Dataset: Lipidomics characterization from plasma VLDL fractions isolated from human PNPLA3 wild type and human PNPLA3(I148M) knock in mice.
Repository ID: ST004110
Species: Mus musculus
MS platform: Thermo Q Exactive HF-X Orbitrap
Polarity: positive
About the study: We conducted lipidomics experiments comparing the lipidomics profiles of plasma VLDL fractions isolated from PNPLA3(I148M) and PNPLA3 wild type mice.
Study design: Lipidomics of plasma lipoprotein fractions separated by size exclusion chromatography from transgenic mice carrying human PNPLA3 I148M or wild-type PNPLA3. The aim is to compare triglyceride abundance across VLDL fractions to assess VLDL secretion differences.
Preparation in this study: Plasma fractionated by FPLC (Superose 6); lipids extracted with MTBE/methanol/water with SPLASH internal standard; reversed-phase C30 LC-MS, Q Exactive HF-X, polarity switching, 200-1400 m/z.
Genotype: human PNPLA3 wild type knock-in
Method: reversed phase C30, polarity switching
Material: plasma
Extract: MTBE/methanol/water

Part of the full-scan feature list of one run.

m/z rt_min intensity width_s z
279.0932 1.22 4.2e5 11 1
251.1642 1.22 2.7e5 11 -
243.1565 1.22 2.1e5 12 -
266.1963 1.22 1.7e5 13 -
280.1758 1.22 1.7e5 16 -
227.1642 1.22 1.6e5 11 -
236.1627 1.22 1.6e5 13 -
337.1975 1.22 1.5e5 11 -
250.1777 1.23 6.9e5 12 -
292.1904 1.23 1.5e5 12 -
235.1906 1.23 1.5e5 10 -
207.1703 1.25 8.7e5 13 -
257.1721 1.25 1.9e5 13 -
304.1754 1.25 1.5e5 11 -
225.1346 1.26 9.2e5 7 -
701.6190 1.26 9.2e5 4 -
352.3208 1.26 7.3e5 4 1
443.3345 1.26 6.8e5 4 -
282.2790 1.26 6.1e5 4 -
208.0394 1.26 6.0e5 112 -
454.3739 1.26 5.9e5 4 1
336.3258 1.26 5.5e5 4 -
371.2767 1.26 5.5e5 4 -
354.3365 1.26 5.3e5 4 -
487.3608 1.26 4.9e5 4 -
415.3031 1.26 4.5e5 5 -
228.0075 1.26 3.9e5 8 -
298.2740 1.26 3.0e5 5 -
747.5657 1.26 2.8e5 4 -
285.1670 1.26 2.6e5 17 -
214.1298 1.26 2.4e5 7 -
374.3030 1.26 2.4e5 4 -
267.1814 1.26 2.3e5 8 -
215.1139 1.26 2.2e5 8 -
244.1404 1.26 2.1e5 6 -
733.5502 1.26 1.7e5 12 -
265.1658 1.26 1.7e5 9 -
370.3316 1.26 1.7e5 12 -
295.1886 1.26 1.6e5 22 -
542.4267 1.26 1.6e5 11 -
323.1821 1.26 1.5e5 8 -
393.3209 1.26 1.5e5 6 -
242.0348 1.28 3.9e5 9 -
305.1571 1.32 6.2e5 4 -
443.3343 1.32 5.9e5 4 -
415.3030 1.32 4.3e5 4 -
487.3608 1.32 4.2e5 4 -
237.1709 1.32 3.9e5 7 -
205.1449 1.32 3.3e5 7 -
399.3082 1.32 2.9e5 4 -
376.2591 1.32 2.8e5 7 1
226.1297 1.32 2.3e5 9 -
317.1359 1.34 7.0e5 12 1
230.1904 1.34 4.6e5 7 -
393.2859 1.34 3.9e5 10 1
343.2091 1.34 2.3e5 11 -
306.2902 1.34 1.9e5 12 -
310.2356 1.34 1.6e5 12 -
294.2275 1.35 4.5e5 7 -
338.2535 1.35 4.2e5 8 -
277.1424 1.35 2.4e5 15 -
277.2011 1.35 1.8e5 10 -
255.1564 1.37 4.1e5 24 -
315.1218 1.38 5.9e5 10 -
249.2060 1.38 5.7e5 6 1
271.1878 1.38 3.5e5 7 -
266.2324 1.38 2.9e5 6 -
306.1486 1.38 1.7e5 9 -
353.0783 1.38 1.6e5 9 -
288.2895 1.48 5.7e5 14 1
272.2582 1.50 6.2e5 10 1
313.3211 1.50 2.4e5 11 -
263.2004 1.50 1.6e5 10 -
307.2479 1.50 1.5e5 9 -
242.2842 1.51 4.4e5 8 1
214.2529 1.51 2.6e5 10 -
209.1900 1.56 1.9e5 8 -
337.2347 1.56 1.5e5 13 -
271.1691 1.59 3.5e5 10 1
258.2216 1.62 3.0e5 6 1
289.2372 1.63 3.0e5 7 -
287.2004 1.63 1.8e5 11 1
294.2428 1.65 1.6e5 18 -
233.1104 1.69 2.7e5 7 -
288.9218 1.71 1.5e5 123 3
479.2617 1.75 5.4e5 11 1
474.3063 1.77 3.1e5 12 1
381.1097 1.77 2.8e5 9 1
417.4049 1.79 2.4e5 9 1
431.2176 1.80 3.7e5 10 1
331.2249 1.82 1.8e5 11 -
382.3165 1.82 1.7e5 10 -
232.1121 1.83 5.1e5 8 1
426.3426 1.83 1.6e5 11 -
310.1798 1.85 7.2e5 11 1
309.2422 1.86 3.9e5 11 1
326.2688 1.86 3.2e5 10 1
354.3001 1.88 2.4e5 10 1
313.1432 1.88 1.8e5 9 -
273.2212 1.88 1.7e5 11 -
312.2296 1.89 2.0e5 10 -
455.4207 1.92 7.0e5 13 1
443.4206 1.95 1.5e5 15 -
399.2505 1.97 4.6e5 10 1
378.3210 1.97 4.4e5 8 -
288.2532 1.97 4.1e5 51 1
316.3209 1.97 1.6e5 22 -
324.2167 1.98 4.8e5 9 1
342.1674 2.01 2.7e5 9 -
205.0860 2.01 2.7e5 9 -
302.3052 2.01 2.6e5 34 -
265.1434 2.01 2.4e5 9 -
209.0809 2.01 2.3e5 10 -
518.3244 2.01 1.9e5 12 -
475.4471 2.06 4.5e5 10 1
576.4112 2.06 1.5e5 13 1
488.3583 2.09 1.5e5 11 -
532.3848 2.11 1.8e5 11 1
273.1848 2.11 1.6e5 12 -
468.3086 2.11 1.5e5 9 -
308.2794 2.18 1.5e5 25 -
355.9342 2.22 4.2e5 202 -
501.4627 2.22 3.6e5 14 1
258.2791 2.22 1.6e5 19 -
570.3460 2.24 3.4e5 13 1
343.3682 2.24 1.5e5 14 -
269.2087 2.25 2.3e5 11 -
247.2267 2.30 1.5e5 8 -
596.3350 2.32 3.5e5 11 1
325.3575 2.33 2.5e5 13 -
425.2145 2.34 6.6e5 12 1
403.2327 2.34 6.2e5 11 1
424.3428 2.38 2.2e5 9 -
554.2881 2.41 3.2e5 10 1
572.3351 2.44 5.7e5 11 1
369.3840 2.44 1.8e5 16 -
329.2106 2.48 2.1e5 10 -
214.2166 2.50 7.2e5 159 -
445.4366 2.50 4.7e5 10 -
542.3222 2.51 3.6e5 11 1
502.2931 2.53 6.1e5 14 1
482.3244 2.56 7.3e5 10 1
530.2885 2.57 1.8e5 9 1
311.2190 2.57 1.6e5 11 -
306.2636 2.57 1.5e5 10 -
478.2933 2.62 3.4e5 9 1
458.3476 2.65 1.6e5 12 1
414.3213 2.68 2.0e5 12 1
369.2611 2.69 1.8e5 11 -
275.2369 2.71 2.6e5 11 1
315.2294 2.72 4.3e5 11 1
266.2842 2.72 1.6e5 13 -
293.2473 2.74 6.6e5 11 1
310.2739 2.74 1.7e5 10 -
508.3403 2.75 3.0e5 13 1
228.2323 2.79 3.2e5 10 1
284.3311 2.85 2.9e5 10 1
400.3422 2.93 7.1e5 11 1
503.4784 2.95 3.2e5 10 1
286.3103 2.96 4.0e5 8 1
311.2554 3.11 2.9e5 34 1
415.4255 3.14 6.1e5 12 -
515.3135 3.14 1.7e5 6 -
242.2842 3.16 2.7e5 7 -
776.5732 3.16 2.1e5 14 -
556.4424 3.17 7.0e5 266 -
534.2955 3.17 2.1e5 8 -
991.6721 3.17 1.9e5 9 1
580.2923 3.19 1.8e5 9 -
224.8731 3.19 1.6e5 12 -
416.4290 3.20 1.9e5 12 -
224.8766 3.20 1.7e5 20 -
496.5536 3.20 1.5e5 4 -
312.3258 3.22 3.1e5 11 -
478.3299 3.22 2.3e5 6 1
261.1310 3.30 3.3e5 4 -
305.1571 3.30 2.8e5 6 -
454.2928 3.33 7.8e5 9 1
360.3623 3.34 2.1e5 12 1
551.3813 3.36 9.2e5 9 1
469.3134 3.36 3.9e5 10 1
652.4178 3.36 1.6e5 6 -
720.5264 3.36 1.5e5 10 -
268.2998 3.37 5.1e5 8 -
594.3771 3.39 3.9e5 23 -
676.5003 3.40 2.3e5 9 1
522.3100 3.40 1.9e5 12 -
242.2477 3.40 1.7e5 10 -
632.4734 3.43 4.1e5 9 1
595.3802 3.45 1.6e5 19 -
297.2400 3.48 2.9e5 11 -
588.4476 3.49 7.3e5 9 1
486.3462 3.51 2.1e5 10 -
480.3090 3.54 2.7e5 11 1
425.2874 3.56 3.1e5 14 1
415.4259 3.57 5.4e5 12 1
420.3322 3.57 2.8e5 15 1
684.4454 3.59 2.9e5 11 1
620.3928 3.60 1.8e5 18 1
439.3416 3.63 3.2e5 8 1
